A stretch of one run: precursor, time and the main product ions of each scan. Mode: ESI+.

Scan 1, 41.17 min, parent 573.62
227.2007 (117), 233.1746 (516), 301.1413 (181), 307.0993 (124), 319.0109 (108), 342.9904 (192), 413.2662 (999), 414.2694 (245), 437.1050 (120), 571.4066 (161)

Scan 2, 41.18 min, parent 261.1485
57.0707 (171), 71.0863 (163), 101.0602 (81), 111.0444 (79), 121.0287 (57), 129.0548 (61), 149.0234 (999), 150.0266 (95)

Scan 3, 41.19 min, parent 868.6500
149.0235 (999), 150.0268 (61), 157.1224 (58), 167.0340 (114), 175.1330 (107), 193.9661 (109), 211.9767 (250), 255.9329 (275), 273.9435 (327), 311.9014 (45)

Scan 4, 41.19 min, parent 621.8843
193.9661 (784), 211.9767 (999), 226.0077 (217), 242.0023 (411), 269.9972 (228), 285.9923 (214), 306.0909 (225), 323.0939 (343), 324.1002 (227), 338.1325 (290)

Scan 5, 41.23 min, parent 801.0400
167.0339 (999), 168.0367 (131), 353.1273 (44), 413.2664 (188)

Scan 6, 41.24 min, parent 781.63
301.1408 (110), 393.2968 (999), 413.2655 (430)

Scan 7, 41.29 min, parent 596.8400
149.0234 (841), 187.0239 (362), 229.0087 (289), 311.0397 (488), 329.0504 (999), 337.1492 (296), 355.0297 (406), 368.3521 (661), 441.1755 (779), 467.1554 (329)

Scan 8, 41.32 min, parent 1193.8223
149.0234 (343), 150.0267 (103), 171.0052 (106), 189.0159 (134), 301.1407 (460), 302.1440 (72), 413.2660 (999), 414.2692 (264)

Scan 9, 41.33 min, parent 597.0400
149.0233 (881), 187.0239 (330), 311.0397 (514), 329.0501 (999), 330.0523 (302), 337.1486 (302), 355.0299 (418), 357.2079 (392), 368.3519 (719), 441.1755 (681)

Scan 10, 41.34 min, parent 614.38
105.0339 (999), 149.0234 (416), 263.0576 (238), 306.1022 (210), 307.0997 (222), 316.0142 (196), 319.0109 (388), 341.9928 (362), 342.9910 (292), 344.9900 (338)

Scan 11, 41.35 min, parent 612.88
149.0233 (777), 263.0577 (524), 306.1013 (495), 307.1001 (513), 316.0140 (566), 317.0116 (506), 319.0109 (999), 341.9928 (868), 342.9909 (867), 344.9899 (825)

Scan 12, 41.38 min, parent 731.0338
211.9767 (375), 233.1748 (682), 291.2675 (343), 308.1421 (287), 310.1583 (959), 311.1640 (312), 329.1779 (597), 413.2634 (570), 477.1933 (475), 729.5121 (999)

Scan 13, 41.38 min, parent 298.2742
57.0707 (552), 67.0550 (423), 69.0706 (821), 71.0863 (527), 81.0705 (859), 83.0861 (839), 89.0602 (422), 95.0860 (999), 97.1016 (687), 109.1015 (632)

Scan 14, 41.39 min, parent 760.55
175.1327 (280), 226.0648 (280), 240.0807 (309), 241.1794 (268), 254.0960 (233), 308.1409 (416), 310.1581 (726), 311.1642 (320), 329.1768 (999), 347.1866 (354)

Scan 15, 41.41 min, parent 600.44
175.1329 (999), 217.9986 (568), 229.0087 (761), 329.0503 (608), 330.0533 (473), 330.1225 (774), 331.0490 (387), 341.9927 (446), 441.1752 (399), 442.1772 (417)

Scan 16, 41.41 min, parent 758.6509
57.0344 (58), 57.0707 (120), 59.0499 (415), 71.0863 (192), 87.0446 (58), 101.0601 (254), 111.0444 (487), 129.0548 (999), 130.0581 (72), 147.0651 (262)

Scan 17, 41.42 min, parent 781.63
167.0338 (113), 301.1408 (111), 393.2971 (999), 413.2656 (461)

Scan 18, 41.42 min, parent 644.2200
149.0234 (241), 193.9661 (759), 211.9766 (999), 242.0023 (270), 269.9970 (221), 288.0801 (203), 306.0903 (201), 323.0937 (260), 324.1005 (264), 338.1320 (190)

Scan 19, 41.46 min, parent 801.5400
167.0339 (406), 168.0373 (78), 301.1408 (287), 413.2659 (999)

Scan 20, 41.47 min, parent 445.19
167.0554 (48), 359.0282 (77), 416.1474 (78), 417.1548 (999), 418.1579 (303), 419.1529 (133)

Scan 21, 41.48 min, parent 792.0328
149.0234 (999), 150.0267 (91), 167.0339 (67), 339.1972 (134), 353.1273 (48), 357.2083 (589), 358.2113 (136), 375.2189 (159), 505.2246 (146), 506.2280 (49)

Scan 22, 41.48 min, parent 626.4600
149.0234 (999), 175.1330 (186), 193.9658 (110), 211.9765 (209), 227.2005 (632), 249.9562 (606), 285.0096 (220), 299.0616 (134), 355.0697 (258), 359.0285 (125)

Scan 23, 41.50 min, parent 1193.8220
149.0233 (277), 150.0266 (91), 171.0051 (103), 189.0157 (146), 301.1405 (488), 302.1438 (83), 413.2657 (999), 414.2689 (260)

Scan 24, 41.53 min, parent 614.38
105.0339 (999), 149.0233 (398), 263.0576 (225), 307.0998 (181), 316.0138 (164), 319.0107 (370), 326.9801 (181), 341.9930 (337), 342.9907 (260), 344.9903 (313)

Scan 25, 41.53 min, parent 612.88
149.0234 (690), 263.0574 (561), 306.1021 (439), 307.0993 (654), 316.0133 (489), 317.0110 (615), 319.0107 (999), 341.9929 (867), 342.9905 (926), 344.9901 (833)

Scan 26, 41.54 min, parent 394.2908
57.0708 (115), 71.0863 (137), 149.0234 (999), 150.0267 (535), 151.0284 (56)

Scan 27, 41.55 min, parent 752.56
167.0339 (999), 175.1330 (741), 199.1694 (489), 227.2005 (575), 233.1749 (361), 255.2318 (295), 291.2677 (374), 336.1741 (564), 337.1815 (707), 355.1919 (387)

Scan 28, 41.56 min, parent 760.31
175.1330 (284), 226.0648 (307), 240.0808 (318), 254.0961 (244), 268.1121 (196), 308.1425 (449), 310.1585 (652), 311.1650 (320), 329.1770 (999), 347.1878 (480)

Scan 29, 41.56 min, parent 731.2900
211.9767 (189), 233.1746 (268), 310.1584 (421), 311.1630 (133), 329.1766 (378), 341.3047 (237), 343.1918 (131), 413.2658 (191), 477.1932 (229), 729.5111 (999)

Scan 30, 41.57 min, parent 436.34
149.0234 (999), 150.0269 (106), 167.0339 (88)

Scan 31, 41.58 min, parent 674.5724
57.0707 (89), 71.0863 (131), 149.0234 (999), 150.0267 (100), 167.0339 (57)

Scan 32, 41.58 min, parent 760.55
175.1329 (344), 226.0648 (270), 240.0807 (331), 254.0964 (261), 268.1118 (204), 308.1419 (484), 310.1586 (772), 311.1650 (314), 329.1771 (999), 347.1878 (458)

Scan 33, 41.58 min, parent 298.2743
57.0707 (702), 67.0550 (420), 69.0706 (980), 71.0863 (630), 81.0705 (999), 83.0861 (912), 89.0602 (378), 95.0861 (999), 97.1017 (705), 109.1016 (670)

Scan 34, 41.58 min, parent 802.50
167.0339 (86), 189.0159 (52), 301.1407 (318), 302.1442 (41), 413.2660 (999), 414.2694 (205)

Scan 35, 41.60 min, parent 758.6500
175.1328 (722), 226.0644 (270), 240.0809 (278), 241.1797 (516), 254.0967 (253), 259.1908 (341), 308.1417 (410), 310.1589 (733), 329.1770 (999), 347.1868 (410)

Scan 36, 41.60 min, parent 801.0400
167.0339 (999), 168.0374 (125), 301.1399 (49), 353.1251 (95), 413.2661 (298)

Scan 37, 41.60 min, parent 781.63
167.0338 (69), 301.1404 (103), 393.2970 (999), 413.2657 (459)

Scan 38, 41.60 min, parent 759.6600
175.1329 (405), 226.0650 (297), 240.0808 (305), 254.0961 (287), 268.1121 (247), 308.1420 (514), 310.1586 (825), 311.1646 (342), 329.1772 (999), 347.1877 (431)

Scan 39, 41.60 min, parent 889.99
149.0234 (474), 252.8724 (225), 254.8885 (217), 328.9038 (388), 355.8904 (294), 356.8983 (454), 372.8938 (999), 382.8781 (641), 383.8851 (672), 502.8994 (251)

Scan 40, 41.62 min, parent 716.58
149.0234 (999), 150.0267 (78), 167.0339 (111), 227.2005 (47), 273.2576 (75), 291.2679 (101), 416.1471 (66)

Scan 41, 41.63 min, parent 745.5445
211.9765 (644), 233.1747 (814), 310.1586 (763), 322.1573 (665), 323.1640 (460), 324.1740 (999), 329.1768 (602), 343.1929 (841), 413.2660 (603), 491.2081 (684)

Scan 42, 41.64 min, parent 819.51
193.9661 (750), 211.9766 (938), 242.0024 (421), 285.9916 (264), 306.0906 (357), 323.0938 (391), 324.1003 (384), 427.2452 (409), 429.2610 (999), 430.2650 (300)

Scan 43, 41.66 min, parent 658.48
193.9665 (216), 211.9765 (340), 227.2004 (999), 228.2039 (240), 233.1746 (604), 270.2422 (257), 271.9429 (347), 284.2937 (230), 289.9534 (313), 621.4133 (197)

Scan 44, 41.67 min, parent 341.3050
57.0343 (275), 57.0707 (999), 69.0706 (268), 71.0863 (877), 81.0705 (312), 83.0861 (250), 85.1017 (546), 95.0861 (455), 97.1017 (200), 109.1015 (194)

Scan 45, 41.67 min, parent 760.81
175.1329 (436), 226.0658 (288), 240.0806 (322), 254.0962 (287), 308.1419 (415), 310.1584 (802), 311.1646 (362), 329.1769 (999), 347.1885 (466), 393.2972 (742)

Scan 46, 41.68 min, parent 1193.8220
149.0234 (269), 150.0267 (76), 171.0052 (104), 189.0158 (149), 301.1407 (467), 302.1439 (72), 413.2660 (999), 414.2693 (257)

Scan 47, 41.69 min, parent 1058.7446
105.0340 (58), 149.0234 (182), 211.9767 (87), 337.1799 (43), 339.1974 (167), 357.2084 (999), 358.2115 (205), 375.2191 (335), 376.2224 (72), 505.2246 (63)

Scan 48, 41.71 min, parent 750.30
211.9765 (465), 227.2005 (999), 233.1745 (537), 255.2315 (628), 324.1739 (761), 343.1928 (705), 357.2083 (790), 393.2975 (615), 491.2095 (561), 505.2245 (470)

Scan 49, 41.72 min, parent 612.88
149.0234 (907), 263.0576 (570), 307.0993 (778), 316.0137 (522), 317.0107 (657), 319.0110 (969), 341.9930 (775), 342.9901 (999), 344.9904 (841), 437.1049 (521)

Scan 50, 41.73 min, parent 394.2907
57.0708 (110), 71.0863 (141), 149.0234 (999), 150.0267 (542), 151.0282 (74)

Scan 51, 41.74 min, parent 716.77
227.2004 (720), 233.1744 (284), 273.2575 (718), 291.2679 (999), 310.1585 (360), 326.3043 (380), 327.2863 (390), 329.1768 (364), 416.1472 (879), 465.2420 (316)

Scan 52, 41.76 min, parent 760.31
175.1329 (476), 226.0644 (261), 240.0808 (331), 254.0959 (292), 268.1117 (278), 308.1422 (526), 310.1587 (758), 311.1641 (366), 329.1769 (999), 347.1874 (379)

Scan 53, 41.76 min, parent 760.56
175.1330 (527), 226.0653 (310), 240.0803 (328), 241.1799 (281), 254.0961 (350), 308.1413 (504), 310.1590 (817), 311.1640 (337), 329.1773 (999), 347.1876 (419)

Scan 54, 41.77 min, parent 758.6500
175.1329 (633), 226.0657 (275), 240.0806 (269), 241.1794 (406), 254.0957 (265), 259.1899 (244), 308.1417 (530), 310.1587 (840), 329.1772 (999), 347.1883 (442)

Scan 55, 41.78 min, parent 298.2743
57.0707 (676), 67.0550 (427), 69.0706 (922), 71.0863 (643), 81.0705 (897), 83.0861 (844), 89.0603 (630), 95.0861 (999), 97.1017 (678), 109.1016 (610)

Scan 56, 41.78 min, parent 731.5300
211.9765 (232), 233.1744 (260), 310.1583 (375), 329.1772 (400), 341.3050 (761), 343.1930 (370), 413.2664 (458), 477.1925 (265), 729.5118 (999), 731.5215 (283)

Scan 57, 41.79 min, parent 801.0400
167.0339 (999), 168.0374 (161), 413.2660 (241)

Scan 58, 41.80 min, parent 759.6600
175.1329 (546), 226.0653 (270), 240.0806 (336), 241.1799 (234), 254.0963 (319), 308.1423 (520), 310.1586 (858), 311.1645 (289), 329.1774 (999), 347.1875 (476)

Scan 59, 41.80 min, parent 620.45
193.9660 (778), 211.9766 (999), 242.0022 (430), 269.9968 (249), 285.9918 (293), 288.0803 (208), 306.0904 (329), 323.0938 (437), 324.1004 (327), 338.1325 (399)

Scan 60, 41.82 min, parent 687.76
245.2262 (923), 263.2366 (911), 280.2631 (352), 298.2738 (392), 298.3098 (999), 299.2565 (585), 359.0279 (302), 389.1600 (331), 462.1891 (277), 685.4857 (847)

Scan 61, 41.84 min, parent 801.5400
167.0339 (289), 168.0373 (45), 171.0056 (40), 189.0156 (45), 301.1407 (284), 353.1275 (41), 413.2660 (999)

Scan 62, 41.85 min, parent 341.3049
57.0344 (299), 57.0707 (999), 69.0706 (232), 71.0863 (859), 81.0704 (297), 83.0862 (270), 85.1017 (505), 95.0860 (380), 97.1017 (212), 109.1014 (226)

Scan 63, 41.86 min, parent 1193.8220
149.0234 (302), 150.0267 (87), 171.0052 (104), 189.0158 (138), 301.1408 (467), 302.1441 (82), 413.2660 (999), 414.2692 (257)

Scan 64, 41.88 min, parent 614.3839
105.0339 (999), 149.0234 (390), 263.0573 (222), 306.1017 (173), 307.0995 (191), 316.0132 (174), 319.0109 (357), 341.9923 (327), 342.9911 (290), 344.9900 (291)

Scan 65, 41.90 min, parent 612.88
149.0234 (696), 263.0575 (497), 306.1020 (458), 307.0994 (604), 316.0136 (539), 317.0112 (535), 319.0110 (877), 341.9928 (999), 342.9902 (891), 344.9904 (749)

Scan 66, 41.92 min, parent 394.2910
57.0707 (112), 71.0863 (139), 72.0896 (41), 149.0234 (999), 150.0267 (526), 151.0284 (64)

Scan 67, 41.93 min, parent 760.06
175.1330 (456), 226.0650 (229), 240.0803 (309), 241.1796 (299), 259.1907 (220), 308.1424 (443), 310.1585 (658), 311.1645 (256), 329.1771 (999), 347.1877 (430)

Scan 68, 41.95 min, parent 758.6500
157.1224 (338), 175.1329 (697), 233.1745 (317), 241.1799 (497), 254.0963 (300), 259.1905 (367), 308.1415 (469), 310.1583 (716), 329.1772 (999), 347.1872 (418)

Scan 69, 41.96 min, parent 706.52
199.1693 (926), 227.2005 (999), 228.2039 (115), 233.1745 (192), 245.2262 (98), 255.2316 (743), 256.2355 (110), 316.3208 (356), 462.1905 (181), 474.9052 (102)

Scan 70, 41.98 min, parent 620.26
193.9661 (885), 211.9766 (999), 226.0074 (198), 242.0022 (435), 269.9967 (242), 285.9917 (266), 306.0904 (329), 323.0937 (471), 324.1008 (311), 338.1324 (369)

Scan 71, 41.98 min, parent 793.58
167.0340 (116), 319.0101 (66), 339.1975 (257), 357.2084 (999), 358.2113 (227), 375.2190 (303), 376.2222 (71), 505.2241 (380), 506.2273 (133), 617.3502 (75)

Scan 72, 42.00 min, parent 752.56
167.0340 (447), 175.1331 (813), 199.1693 (852), 227.2006 (999), 233.1744 (349), 336.1742 (646), 337.1816 (790), 355.1920 (375), 357.2084 (387), 393.2972 (278)

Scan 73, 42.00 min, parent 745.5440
211.9765 (614), 233.1745 (647), 310.1592 (382), 320.1414 (405), 322.1570 (733), 324.1738 (905), 329.1770 (423), 343.1925 (999), 413.2661 (760), 491.2082 (767)

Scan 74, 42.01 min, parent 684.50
149.0234 (999), 175.1330 (203), 285.0094 (231), 328.9041 (193), 355.0698 (167), 356.8984 (201), 359.0280 (443), 372.8937 (454), 382.8780 (312), 383.8852 (329)

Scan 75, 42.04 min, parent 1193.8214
149.0234 (405), 150.0267 (126), 167.0338 (44), 171.0054 (104), 189.0159 (135), 301.1408 (455), 302.1441 (72), 413.2661 (999), 414.2694 (264)

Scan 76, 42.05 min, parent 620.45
193.9661 (806), 211.9767 (999), 226.0077 (202), 242.0023 (446), 269.9973 (242), 285.9918 (285), 306.0906 (351), 323.0937 (486), 324.1011 (303), 338.1325 (371)

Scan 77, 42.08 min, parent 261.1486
57.0707 (169), 71.0863 (158), 101.0602 (64), 111.0445 (61), 121.0287 (59), 129.0547 (43), 149.0234 (999), 150.0267 (95)

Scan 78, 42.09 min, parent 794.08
167.0339 (103), 319.0109 (91), 339.1974 (257), 344.9905 (74), 357.2083 (999), 358.2115 (263), 375.2189 (279), 505.2243 (363), 506.2282 (130), 617.3506 (82)

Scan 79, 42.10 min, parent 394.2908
57.0708 (123), 71.0863 (141), 72.0896 (43), 149.0234 (999), 150.0267 (535), 151.0283 (70)

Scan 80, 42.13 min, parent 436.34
149.0234 (999), 150.0269 (104), 167.0339 (86), 227.2004 (43)

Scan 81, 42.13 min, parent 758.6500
175.1329 (607), 226.0651 (263), 240.0807 (358), 241.1792 (740), 254.0957 (317), 259.1904 (536), 308.1411 (523), 310.1583 (999), 329.1771 (994), 347.1872 (503)

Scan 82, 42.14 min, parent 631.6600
227.0126 (443), 227.2004 (255), 233.1748 (999), 291.2162 (290), 306.0906 (469), 323.0933 (299), 324.1011 (565), 357.0180 (434), 413.2653 (366), 418.2154 (285)

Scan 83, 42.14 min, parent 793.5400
167.0340 (118), 319.0106 (96), 339.1972 (288), 344.9904 (94), 357.2082 (999), 358.2115 (258), 375.2189 (286), 505.2246 (390), 506.2284 (135), 617.3482 (85)

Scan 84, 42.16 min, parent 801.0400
167.0339 (999), 168.0373 (131), 301.1413 (179), 413.2660 (787)

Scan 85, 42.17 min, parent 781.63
167.0340 (95), 281.1736 (42), 301.1406 (111), 393.2974 (999), 413.2661 (467)

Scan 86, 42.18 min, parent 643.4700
193.9662 (694), 211.9766 (999), 242.0024 (259), 269.9967 (172), 285.9919 (166), 288.0798 (208), 306.0905 (233), 323.0936 (256), 324.1007 (277), 338.1323 (200)

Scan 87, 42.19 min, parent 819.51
175.1329 (325), 193.9661 (739), 211.9766 (999), 242.0023 (468), 285.9922 (291), 306.0907 (380), 323.0939 (451), 324.1007 (448), 427.2447 (511), 429.2607 (863)

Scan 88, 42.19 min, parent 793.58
167.0340 (119), 319.0101 (112), 339.1972 (252), 344.9902 (104), 357.2082 (999), 358.2113 (231), 375.2188 (296), 376.2217 (82), 505.2243 (353), 506.2276 (126)

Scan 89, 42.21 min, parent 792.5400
149.0234 (999), 150.0267 (94), 167.0339 (62), 319.0110 (66), 339.1974 (166), 357.2083 (594), 358.2115 (142), 375.2190 (173), 505.2244 (150), 506.2276 (52)

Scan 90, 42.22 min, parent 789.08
233.1746 (434), 335.1165 (393), 353.1270 (631), 355.2134 (999), 394.3007 (751), 395.3037 (847), 396.3066 (388), 414.2695 (406), 415.2707 (370), 503.2294 (716)

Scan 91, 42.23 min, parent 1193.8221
149.0233 (240), 150.0267 (77), 171.0052 (112), 189.0158 (151), 301.1407 (485), 302.1440 (82), 413.2659 (999), 414.2693 (258)

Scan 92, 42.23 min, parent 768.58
167.0340 (192), 171.1380 (53), 199.1693 (907), 200.1727 (115), 227.2005 (999), 228.2039 (162), 255.2318 (68)

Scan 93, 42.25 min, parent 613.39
105.0340 (999), 149.0235 (409), 306.1020 (231), 307.0999 (260), 316.0141 (226), 319.0110 (399), 324.9798 (223), 341.9930 (457), 342.9911 (415), 344.9906 (321)

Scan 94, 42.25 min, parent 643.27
193.9661 (686), 211.9767 (999), 242.0025 (265), 269.9970 (205), 284.2946 (325), 285.9916 (183), 288.0800 (206), 306.0901 (235), 323.0939 (243), 324.1011 (304)

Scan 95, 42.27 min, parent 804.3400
189.0157 (64), 301.1408 (309), 302.1443 (65), 413.2660 (999), 414.2691 (316), 415.2724 (51)

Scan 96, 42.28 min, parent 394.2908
57.0708 (115), 71.0863 (135), 149.0235 (999), 150.0268 (536), 151.0284 (68)

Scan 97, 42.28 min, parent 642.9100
193.9662 (694), 211.9767 (999), 242.0023 (255), 269.9970 (197), 284.2948 (356), 288.0802 (195), 306.0901 (238), 323.0939 (268), 324.1010 (309), 338.1325 (195)

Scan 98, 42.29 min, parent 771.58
175.1330 (42), 189.0158 (49), 199.1693 (118), 200.1726 (51), 227.2004 (149), 228.2039 (66), 301.1407 (271), 302.1446 (53), 413.2660 (999), 414.2692 (297)

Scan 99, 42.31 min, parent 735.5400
227.0129 (307), 233.1744 (529), 250.9995 (167), 252.9970 (165), 267.2681 (220), 341.3046 (999), 342.3077 (301), 357.0178 (298), 465.2426 (419), 679.4592 (165)

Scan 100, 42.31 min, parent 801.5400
167.0339 (259), 168.0373 (72), 301.1407 (290), 413.2659 (999)

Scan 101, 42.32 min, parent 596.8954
105.0340 (79), 149.0234 (999), 150.0267 (90), 167.0340 (58), 329.0503 (69), 339.1973 (134), 357.2083 (477), 358.2112 (105), 375.2184 (171), 505.2251 (61)

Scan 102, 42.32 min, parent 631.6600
227.0131 (548), 227.2005 (301), 233.1748 (999), 242.0024 (255), 291.2162 (251), 306.0907 (351), 323.0934 (271), 324.1015 (411), 357.0178 (540), 413.2662 (380)

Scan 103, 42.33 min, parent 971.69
149.0234 (999), 150.0266 (95), 227.2005 (113), 319.0110 (77), 339.1974 (210), 357.2083 (703), 358.2113 (164), 375.2191 (121), 505.2245 (285), 506.2278 (91)

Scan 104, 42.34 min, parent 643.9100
149.0233 (280), 175.1330 (267), 193.9661 (713), 211.9766 (999), 242.0023 (254), 284.2945 (901), 285.9917 (215), 306.0905 (245), 323.0936 (263), 324.1007 (294)

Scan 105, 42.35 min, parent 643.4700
149.0234 (227), 175.1329 (225), 193.9661 (572), 211.9766 (840), 242.0024 (207), 284.2945 (999), 285.2979 (237), 306.0901 (205), 323.0930 (225), 324.1003 (237)

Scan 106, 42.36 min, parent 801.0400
167.0338 (999), 168.0374 (136), 301.1401 (80), 413.2659 (360)

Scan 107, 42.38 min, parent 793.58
263.0574 (96), 319.0107 (197), 339.1972 (291), 344.9900 (149), 357.2082 (999), 358.2115 (230), 375.2191 (277), 457.1143 (92), 505.2242 (339), 506.2264 (123)

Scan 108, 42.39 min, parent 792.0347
149.0233 (999), 150.0266 (91), 167.0339 (67), 319.0108 (84), 339.1974 (168), 344.9903 (70), 357.2083 (611), 358.2112 (140), 375.2190 (182), 505.2243 (155)

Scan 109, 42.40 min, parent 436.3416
57.0707 (176), 71.0863 (221), 149.0233 (999), 150.0268 (100), 167.0340 (48)

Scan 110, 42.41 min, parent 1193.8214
149.0234 (360), 150.0267 (105), 171.0052 (93), 189.0158 (144), 301.1408 (489), 302.1441 (76), 413.2660 (999), 414.2693 (268)

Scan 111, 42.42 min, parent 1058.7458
105.0340 (56), 149.0234 (188), 211.9766 (72), 337.1803 (49), 339.1973 (180), 357.2084 (999), 358.2115 (211), 375.2191 (350), 376.2224 (72), 505.2247 (62)

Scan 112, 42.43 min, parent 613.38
105.0339 (999), 149.0234 (380), 306.1024 (306), 307.0997 (245), 316.0137 (365), 317.0111 (212), 319.0109 (322), 341.9928 (583), 342.9912 (355), 344.9906 (236)

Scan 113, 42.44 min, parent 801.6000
167.0339 (269), 168.0372 (54), 301.1407 (258), 413.2658 (999)

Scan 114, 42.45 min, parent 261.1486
57.0707 (161), 71.0863 (164), 101.0602 (56), 111.0444 (53), 121.0287 (58), 149.0234 (999), 150.0267 (103)

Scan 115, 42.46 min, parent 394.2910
57.0708 (114), 71.0863 (134), 149.0235 (999), 150.0267 (511), 151.0283 (63)

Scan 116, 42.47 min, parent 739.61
193.9660 (136), 211.9766 (287), 308.1413 (90), 310.1587 (235), 329.1770 (360), 347.1877 (133), 348.2870 (134), 381.2973 (999), 382.3006 (245), 477.1931 (212)

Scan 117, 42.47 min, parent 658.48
227.2003 (822), 228.2039 (305), 233.1745 (999), 270.2417 (192), 284.2950 (380), 291.2162 (238), 413.2662 (164), 447.2935 (163), 563.3773 (208), 621.4189 (181)

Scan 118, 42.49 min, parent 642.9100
149.0235 (99), 175.1329 (97), 193.9662 (256), 211.9767 (379), 242.0024 (102), 284.2946 (999), 285.2980 (224), 306.0903 (106), 323.0937 (90), 324.1007 (104)

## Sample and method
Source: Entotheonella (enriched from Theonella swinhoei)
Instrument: Q Exactive
Dataset: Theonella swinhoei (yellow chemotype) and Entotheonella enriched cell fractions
